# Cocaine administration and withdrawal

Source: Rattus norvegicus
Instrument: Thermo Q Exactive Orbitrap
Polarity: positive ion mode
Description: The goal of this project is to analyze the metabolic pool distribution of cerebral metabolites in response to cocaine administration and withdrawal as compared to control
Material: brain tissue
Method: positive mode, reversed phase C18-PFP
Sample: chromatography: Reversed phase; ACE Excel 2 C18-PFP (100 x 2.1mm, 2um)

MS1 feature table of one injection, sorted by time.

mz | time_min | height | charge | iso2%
329.2 | 3.83 | 2.2e4 | - | -
229.2 | 3.83 | 2.2e4 | - | -
271.2 | 3.83 | 2.2e4 | - | -
929.9 | 3.83 | 1.0e5 | - | -
228.1 | 3.83 | 7.1e4 | - | -
744.2 | 3.83 | 7.0e4 | - | -
450.2 | 3.83 | 5.9e4 | - | -
460.2 | 3.83 | 4.1e4 | - | -
233.2 | 3.83 | 3.5e4 | - | -
461.1 | 3.83 | 2.3e4 | - | -
458.8 | 3.84 | 9.3e4 | - | -
455.4 | 3.84 | 7.1e4 | 1 | -
857.7 | 3.84 | 6.6e4 | - | -
714.7 | 3.84 | 6.3e4 | - | -
963.7 | 3.84 | 2.1e4 | - | -
779.7 | 3.85 | 6.7e4 | 1 | -
952.7 | 3.85 | 5.5e4 | 1 | -
351.0 | 3.85 | 4.6e4 | - | -
316.1 | 3.85 | 4.2e4 | - | -
899.5 | 3.85 | 4.0e4 | 1 | -
992.6 | 3.85 | 3.9e4 | - | -
890.9 | 3.85 | 3.1e4 | - | -
659.9 | 3.85 | 2.2e4 | - | -
898.9 | 3.86 | 8.4e4 | - | -
317.2 | 3.86 | 7.2e4 | - | -
835.6 | 3.86 | 4.6e4 | 1 | -
824.4 | 3.86 | 3.7e4 | - | -
879.2 | 3.86 | 2.9e4 | - | -
897.5 | 3.86 | 2.6e4 | - | -
333.2 | 3.86 | 9.1e4 | - | -
189.0 | 3.86 | 5.5e4 | - | -
548.4 | 3.86 | 4.0e4 | - | -
891.7 | 3.86 | 3.6e4 | - | -
631.0 | 3.86 | 2.6e4 | - | -
355.3 | 3.86 | 2.1e4 | - | -
206.2 | 3.87 | 1.0e5 | - | -
754.1 | 3.87 | 7.1e4 | - | -
157.2 | 3.87 | 5.2e4 | - | -
850.1 | 3.88 | 5.1e4 | - | -
929.0 | 3.88 | 4.1e4 | - | -
496.2 | 3.88 | 2.6e4 | - | -
481.0 | 3.88 | 9.8e4 | - | -
619.8 | 3.88 | 8.0e4 | - | -
628.4 | 3.88 | 7.1e4 | - | -
634.6 | 3.88 | 6.7e4 | - | -
472.3 | 3.88 | 6.3e4 | - | -
491.9 | 3.88 | 6.1e4 | 1 | -
635.9 | 3.88 | 5.5e4 | 1 | -
410.2 | 3.88 | 5.4e4 | - | -
926.3 | 3.88 | 4.4e4 | 1 | -
652.7 | 3.88 | 4.3e4 | 1 | -
633.3 | 3.88 | 4.1e4 | - | -
622.9 | 3.88 | 3.9e4 | - | -
480.2 | 3.88 | 3.7e4 | - | -
413.2 | 3.88 | 3.5e4 | - | -
415.1 | 3.88 | 3.5e4 | - | -
482.9 | 3.88 | 3.4e4 | - | -
387.2 | 3.88 | 3.2e4 | - | -
921.2 | 3.88 | 2.9e4 | - | -
924.6 | 3.88 | 2.7e4 | - | -
419.0 | 3.88 | 2.1e4 | - | -
401.1 | 3.89 | 8.0e4 | - | -
402.1 | 3.89 | 6.4e4 | - | -
325.3 | 3.89 | 5.9e4 | - | -
621.3 | 3.89 | 5.2e4 | - | -
656.1 | 3.89 | 4.6e4 | - | -
657.2 | 3.89 | 4.6e4 | - | -
404.1 | 3.89 | 4.6e4 | - | -
403.1 | 3.89 | 4.2e4 | - | -
412.2 | 3.89 | 4.1e4 | - | -
922.7 | 3.89 | 3.9e4 | 1 | -
920.5 | 3.89 | 3.5e4 | - | -
414.1 | 3.89 | 3.5e4 | - | -
411.2 | 3.89 | 3.4e4 | - | -
134.3 | 3.89 | 3.3e4 | - | -
925.4 | 3.89 | 3.1e4 | - | -
405.2 | 3.89 | 3.1e4 | - | -
323.2 | 3.89 | 2.7e4 | - | -
418.0 | 3.89 | 2.3e4 | - | -
406.2 | 3.89 | 2.2e4 | - | -
197.2 | 3.90 | 8.6e4 | - | -
650.5 | 3.90 | 7.0e4 | 1 | -
496.9 | 3.90 | 6.6e4 | - | -
455.3 | 3.90 | 4.6e4 | - | -
497.9 | 3.90 | 4.2e4 | 1 | 24
386.2 | 3.90 | 2.9e4 | - | -
400.1 | 3.90 | 2.6e4 | - | -
655.5 | 3.90 | 2.5e4 | - | -
391.0 | 3.90 | 2.3e4 | - | -
388.2 | 3.90 | 2.2e4 | - | -
390.1 | 3.90 | 2.1e4 | - | -
518.7 | 3.91 | 2.4e4 | - | -
218.1 | 3.91 | 5.5e4 | - | -
222.2 | 3.91 | 4.4e4 | - | -
190.1 | 3.91 | 4.1e4 | - | -
336.2 | 3.91 | 2.8e4 | - | -
335.1 | 3.92 | 6.3e4 | - | -
267.0 | 3.92 | 2.5e4 | - | -
264.1 | 3.92 | 2.1e4 | - | -
502.8 | 3.93 | 8.7e4 | - | -
494.3 | 3.93 | 7.7e4 | - | -
513.9 | 3.93 | 6.5e4 | 1 | -
504.2 | 3.93 | 3.9e4 | - | -
86.6 | 3.93 | 3.1e4 | - | -
672.5 | 3.93 | 3.0e4 | 1 | -
454.4 | 3.93 | 2.8e4 | - | -
437.1 | 3.93 | 2.2e4 | - | -
164.1 | 3.94 | 7.5e4 | - | -
284.0 | 3.94 | 7.5e4 | - | -
969.4 | 3.94 | 3.7e4 | - | -
216.2 | 3.94 | 3.3e4 | - | -
483.6 | 3.94 | 2.8e4 | - | -
912.2 | 3.94 | 2.5e4 | - | -
211.3 | 3.95 | 4.9e4 | - | -
970.8 | 3.95 | 3.1e4 | - | -
154.3 | 3.95 | 2.3e4 | - | -
159.1 | 3.96 | 8.3e4 | - | -
293.0 | 3.96 | 6.8e4 | - | -
217.1 | 3.96 | 6.7e4 | - | -
177.0 | 3.96 | 5.4e4 | - | -
148.1 | 3.96 | 4.4e4 | - | -
274.1 | 3.96 | 4.4e4 | - | -
160.2 | 3.96 | 4.2e4 | - | -
179.1 | 3.96 | 3.2e4 | - | -
516.3 | 3.96 | 6.5e4 | - | -
526.4 | 3.96 | 5.6e4 | - | -
469.0 | 3.96 | 2.8e4 | 1 | -
694.6 | 3.96 | 2.8e4 | 1 | -
146.3 | 3.97 | 6.4e4 | - | -
535.9 | 3.97 | 6.4e4 | 1 | -
318.2 | 3.97 | 5.8e4 | - | -
525.5 | 3.97 | 3.1e4 | - | -
319.2 | 3.97 | 2.9e4 | - | -
219.2 | 3.98 | 5.4e4 | - | -
317.2 | 3.98 | 4.9e4 | - | -
830.7 | 3.98 | 4.1e4 | - | -
333.9 | 3.98 | 3.0e4 | - | -
482.2 | 3.98 | 2.2e4 | - | -
225.1 | 3.98 | 7.1e4 | - | -
305.1 | 3.98 | 5.0e4 | - | -
484.0 | 3.99 | 3.1e4 | - | -
279.1 | 3.99 | 2.8e4 | - | -
80.3 | 4.00 | 3.2e4 | - | -
352.2 | 4.00 | 3.1e4 | - | -
258.1 | 4.00 | 2.5e4 | - | -
499.0 | 4.00 | 2.2e4 | - | -
877.2 | 4.00 | 2.2e4 | - | -
716.6 | 4.00 | 2.1e4 | - | -
241.9 | 4.01 | 9.3e4 | 1 | -
558.0 | 4.01 | 7.4e4 | - | -
548.3 | 4.01 | 6.1e4 | 1 | -
268.6 | 4.01 | 2.9e4 | - | -
111.2 | 4.01 | 2.5e4 | - | -
869.5 | 4.01 | 9.1e4 | - | -
861.6 | 4.01 | 5.0e4 | - | -
926.7 | 4.01 | 3.9e4 | 1 | -
299.4 | 4.01 | 3.6e4 | - | -
101.2 | 4.01 | 3.0e4 | - | -
538.1 | 4.01 | 3.0e4 | - | -
872.3 | 4.01 | 2.9e4 | 1 | -
547.3 | 4.01 | 2.7e4 | - | -
934.2 | 4.02 | 6.2e4 | 1 | -
860.9 | 4.02 | 4.7e4 | 1 | 23
292.1 | 4.02 | 2.5e4 | - | -
498.5 | 4.02 | 2.4e4 | - | -
298.2 | 4.03 | 7.1e4 | - | -
340.3 | 4.03 | 5.0e4 | - | -
804.1 | 4.03 | 5.0e4 | 1 | -
898.8 | 4.03 | 2.4e4 | - | -
905.5 | 4.03 | 2.2e4 | - | -
970.5 | 4.03 | 5.4e4 | 1 | -
812.2 | 4.03 | 4.5e4 | - | -
813.0 | 4.03 | 3.9e4 | 1 | -
871.3 | 4.03 | 2.5e4 | - | -
933.7 | 4.03 | 2.4e4 | - | -
941.8 | 4.03 | 2.1e4 | - | -
570.5 | 4.04 | 7.1e4 | - | -
568.7 | 4.04 | 6.0e4 | - | -
969.9 | 4.04 | 5.6e4 | 1 | -
569.3 | 4.04 | 5.0e4 | - | -
560.4 | 4.04 | 5.0e4 | 1 | -
961.7 | 4.04 | 3.0e4 | - | -
869.2 | 4.04 | 2.7e4 | - | -
900.6 | 4.04 | 2.6e4 | - | -
906.7 | 4.04 | 2.4e4 | - | -
391.1 | 4.05 | 4.8e4 | - | -
908.3 | 4.06 | 4.6e4 | - | -
334.2 | 4.06 | 3.8e4 | - | -
906.0 | 4.06 | 2.5e4 | - | -
380.3 | 4.07 | 4.7e4 | 1 | -
601.9 | 4.07 | 4.1e4 | 1 | -
592.4 | 4.07 | 2.7e4 | - | -
405.7 | 4.08 | 9.4e4 | - | -
590.7 | 4.08 | 5.6e4 | - | -
407.6 | 4.08 | 4.9e4 | - | -
591.5 | 4.08 | 3.7e4 | - | -
389.2 | 4.08 | 2.2e4 | - | -
991.8 | 4.09 | 5.3e4 | 1 | -
363.0 | 4.09 | 3.8e4 | - | -
951.2 | 4.09 | 3.6e4 | - | -
306.1 | 4.09 | 3.6e4 | - | -
241.2 | 4.09 | 3.2e4 | - | -
123.2 | 4.09 | 2.8e4 | - | -
290.1 | 4.09 | 2.2e4 | - | -
999.5 | 4.10 | 6.6e4 | - | -
991.4 | 4.10 | 4.6e4 | 1 | -
983.3 | 4.10 | 4.5e4 | 1 | -
993.1 | 4.10 | 2.2e4 | - | -
327.1 | 4.10 | 2.2e4 | - | -
161.1 | 4.11 | 9.0e4 | - | -
129.2 | 4.11 | 8.5e4 | - | -
300.2 | 4.11 | 5.8e4 | - | -
612.8 | 4.11 | 5.0e4 | - | -
604.5 | 4.11 | 4.7e4 | - | -
614.4 | 4.11 | 2.8e4 | 1 | -
414.8 | 4.11 | 2.6e4 | - | -
403.3 | 4.11 | 2.3e4 | - | -
422.1 | 4.11 | 4.2e4 | - | -
994.3 | 4.11 | 2.6e4 | 1 | -
861.5 | 4.12 | 1.0e5 | 1 | -
254.1 | 4.12 | 2.7e4 | - | -
156.2 | 4.12 | 2.5e4 | - | -
307.2 | 4.12 | 2.5e4 | - | -
870.5 | 4.13 | 1.0e5 | - | -
194.3 | 4.13 | 7.4e4 | - | -
862.2 | 4.13 | 7.0e4 | - | -
326.0 | 4.13 | 5.2e4 | - | -
872.2 | 4.13 | 4.5e4 | 1 | -
986.9 | 4.13 | 2.9e4 | - | -
303.2 | 4.13 | 2.5e4 | - | -
429.4 | 4.13 | 5.0e4 | 1 | 29
423.9 | 4.13 | 4.0e4 | - | -
646.0 | 4.13 | 4.0e4 | - | -
437.2 | 4.13 | 3.5e4 | - | -
360.3 | 4.13 | 2.8e4 | - | -
436.7 | 4.14 | 8.0e4 | - | -
635.0 | 4.14 | 6.2e4 | - | -
278.1 | 4.14 | 3.9e4 | - | -
418.0 | 4.14 | 3.3e4 | - | -
636.3 | 4.14 | 2.9e4 | - | -
308.2 | 4.15 | 4.3e4 | - | -
331.2 | 4.15 | 4.2e4 | - | -
871.5 | 4.15 | 2.9e4 | - | -
173.1 | 4.16 | 9.0e4 | - | -
432.6 | 4.16 | 3.4e4 | 1 | -
658.7 | 4.16 | 2.5e4 | - | -
943.7 | 4.16 | 2.3e4 | - | -
668.1 | 4.16 | 2.2e4 | 1 | -
665.4 | 4.17 | 7.5e4 | 1 | -
451.4 | 4.17 | 6.6e4 | - | -
444.1 | 4.17 | 6.3e4 | 1 | -
656.9 | 4.17 | 3.7e4 | - | -
438.3 | 4.17 | 3.2e4 | 1 | -
433.0 | 4.17 | 2.7e4 | - | -
648.1 | 4.17 | 2.3e4 | - | -
346.2 | 4.18 | 6.8e4 | - | -
347.2 | 4.18 | 4.4e4 | 1 | 23
969.2 | 4.18 | 2.9e4 | - | -
298.2 | 4.18 | 5.8e4 | - | -
314.3 | 4.18 | 4.5e4 | - | -
299.2 | 4.18 | 4.3e4 | - | -
315.1 | 4.18 | 4.1e4 | - | -
316.1 | 4.18 | 4.0e4 | - | -
460.1 | 4.18 | 3.4e4 | - | -
466.1 | 4.19 | 7.8e4 | 1 | -
447.3 | 4.19 | 4.6e4 | - | -
679.0 | 4.19 | 4.0e4 | - | -
453.1 | 4.19 | 3.8e4 | 1 | -
690.0 | 4.19 | 2.3e4 | - | -
464.9 | 4.20 | 7.5e4 | - | -
458.8 | 4.20 | 4.7e4 | - | -
459.8 | 4.20 | 3.1e4 | - | -
224.2 | 4.21 | 7.0e4 | - | -
246.2 | 4.21 | 2.2e4 | - | -
467.7 | 4.21 | 4.9e4 | - | -
474.6 | 4.21 | 3.3e4 | - | -
473.4 | 4.22 | 6.3e4 | - | -
94.4 | 4.22 | 2.9e4 | - | -
268.3 | 4.22 | 2.9e4 | - | -
475.2 | 4.22 | 2.7e4 | - | -
482.1 | 4.22 | 2.5e4 | - | -
702.1 | 4.22 | 2.2e4 | - | -
462.1 | 4.23 | 4.1e4 | - | -
709.4 | 4.23 | 4.0e4 | - | -
294.3 | 4.23 | 3.6e4 | - | -
468.2 | 4.23 | 3.1e4 | 1 | -
700.8 | 4.23 | 2.1e4 | - | -
286.2 | 4.23 | 9.5e4 | - | -
287.2 | 4.23 | 5.3e4 | - | -
288.2 | 4.23 | 2.2e4 | - | -
495.4 | 4.24 | 9.6e4 | 1 | -
731.5 | 4.24 | 6.6e4 | 1 | -
319.1 | 4.24 | 3.3e4 | - | -
285.2 | 4.24 | 2.7e4 | - | -
489.5 | 4.24 | 2.7e4 | - | -
897.3 | 4.24 | 2.1e4 | - | -
476.6 | 4.25 | 7.0e4 | 1 | -
488.9 | 4.25 | 5.6e4 | - | -
868.4 | 4.25 | 5.2e4 | - | -
330.1 | 4.25 | 5.0e4 | - | -
391.0 | 4.25 | 3.9e4 | - | -
303.1 | 4.25 | 2.7e4 | - | -
491.3 | 4.27 | 7.7e4 | 1 | -
497.0 | 4.27 | 7.1e4 | 1 | 16
502.7 | 4.27 | 7.0e4 | 1 | -
753.5 | 4.27 | 5.0e4 | - | -
505.2 | 4.27 | 2.4e4 | - | -
368.3 | 4.29 | 3.3e4 | - | -
86.6 | 4.29 | 3.1e4 | - | -
390.2 | 4.29 | 2.6e4 | - | -
920.4 | 4.29 | 2.4e4 | 1 | -
861.3 | 4.29 | 2.2e4 | - | -
511.7 | 4.29 | 9.0e4 | 1 | 15
517.4 | 4.29 | 8.4e4 | - | -
506.1 | 4.29 | 8.2e4 | 1 | -
524.8 | 4.29 | 8.2e4 | 1 | -
775.6 | 4.29 | 6.4e4 | 1 | -
518.3 | 4.29 | 5.9e4 | - | -
272.1 | 4.29 | 2.8e4 | - | -
277.1 | 4.29 | 2.2e4 | - | -
519.0 | 4.30 | 3.3e4 | - | -
778.2 | 4.30 | 2.2e4 | - | -
206.9 | 4.31 | 7.6e4 | - | -
531.9 | 4.31 | 6.2e4 | - | -
240.1 | 4.31 | 3.6e4 | - | -
950.4 | 4.31 | 3.2e4 | - | -
539.5 | 4.31 | 1.1e5 | - | -
532.4 | 4.31 | 1.0e5 | 1 | -
520.7 | 4.31 | 8.3e4 | 1 | -
526.5 | 4.31 | 7.6e4 | 1 | -
307.2 | 4.31 | 7.3e4 | - | -
324.0 | 4.31 | 6.0e4 | 1 | -
323.2 | 4.31 | 3.8e4 | - | -
809.8 | 4.31 | 2.7e4 | - | -
178.1 | 4.31 | 2.5e4 | - | -
329.3 | 4.31 | 2.4e4 | - | -
851.4 | 4.32 | 4.6e4 | - | -
971.0 | 4.32 | 4.3e4 | - | -
797.3 | 4.32 | 3.2e4 | - | -
356.3 | 4.32 | 2.5e4 | - | -
541.1 | 4.33 | 5.3e4 | 1 | -
554.1 | 4.34 | 8.6e4 | 1 | -
546.8 | 4.34 | 8.1e4 | - | -
535.3 | 4.34 | 6.3e4 | - | -
540.5 | 4.34 | 3.8e4 | - | -
926.2 | 4.34 | 3.0e4 | - | -
535.8 | 4.34 | 2.2e4 | - | -
819.6 | 4.34 | 2.2e4 | - | -
551.6 | 4.34 | 2.1e4 | - | -
856.6 | 4.34 | 2.9e4 | - | -
988.2 | 4.34 | 2.3e4 | - | -
287.1 | 4.34 | 2.2e4 | - | -
917.4 | 4.35 | 2.9e4 | - | -
312.8 | 4.35 | 2.7e4 | - | -
434.3 | 4.35 | 2.5e4 | - | -
568.9 | 4.36 | 1.0e5 | - | -
561.5 | 4.36 | 8.7e4 | - | -
555.7 | 4.36 | 6.5e4 | 1 | -
562.4 | 4.36 | 5.2e4 | 1 | -
299.1 | 4.36 | 2.1e4 | - | -
255.1 | 4.36 | 2.5e4 | - | -
570.4 | 4.37 | 7.8e4 | - | -
564.9 | 4.37 | 4.9e4 | - | -
440.9 | 4.37 | 3.0e4 | - | -
935.3 | 4.37 | 2.2e4 | - | -
316.1 | 4.37 | 2.1e4 | - | -
583.5 | 4.38 | 8.8e4 | 1 | -
576.1 | 4.38 | 6.7e4 | - | -
577.2 | 4.38 | 6.1e4 | - | -
564.2 | 4.38 | 2.6e4 | - | -
842.9 | 4.39 | 3.4e4 | - | -
893.9 | 4.39 | 3.3e4 | - | -
416.3 | 4.39 | 2.7e4 | 1 | -
268.8 | 4.39 | 2.6e4 | - | -
590.9 | 4.39 | 6.9e4 | 1 | -
598.2 | 4.39 | 6.7e4 | 1 | -
585.1 | 4.39 | 5.2e4 | - | -
579.5 | 4.39 | 4.6e4 | - | -
452.8 | 4.39 | 4.5e4 | - | -
231.1 | 4.39 | 4.5e4 | - | -
241.3 | 4.39 | 2.3e4 | - | -
242.1 | 4.40 | 8.5e4 | - | -
454.3 | 4.40 | 8.1e4 | 1 | 27
206.1 | 4.40 | 4.9e4 | - | -
478.2 | 4.40 | 2.2e4 | - | -
463.1 | 4.41 | 6.1e4 | - | -
605.4 | 4.41 | 5.7e4 | 1 | -
174.2 | 4.41 | 4.6e4 | - | -
599.6 | 4.41 | 4.5e4 | - | -
330.1 | 4.41 | 4.1e4 | - | -
606.6 | 4.41 | 4.1e4 | - | -
594.2 | 4.41 | 3.2e4 | - | -
453.7 | 4.41 | 3.1e4 | - | -
347.1 | 4.41 | 2.8e4 | - | -
459.2 | 4.41 | 2.5e4 | 1 | -
975.3 | 4.41 | 2.4e4 | - | -
450.2 | 4.41 | 2.2e4 | - | -
613.1 | 4.42 | 4.6e4 | - | -
599.9 | 4.42 | 3.8e4 | - | -
464.2 | 4.42 | 3.7e4 | - | -
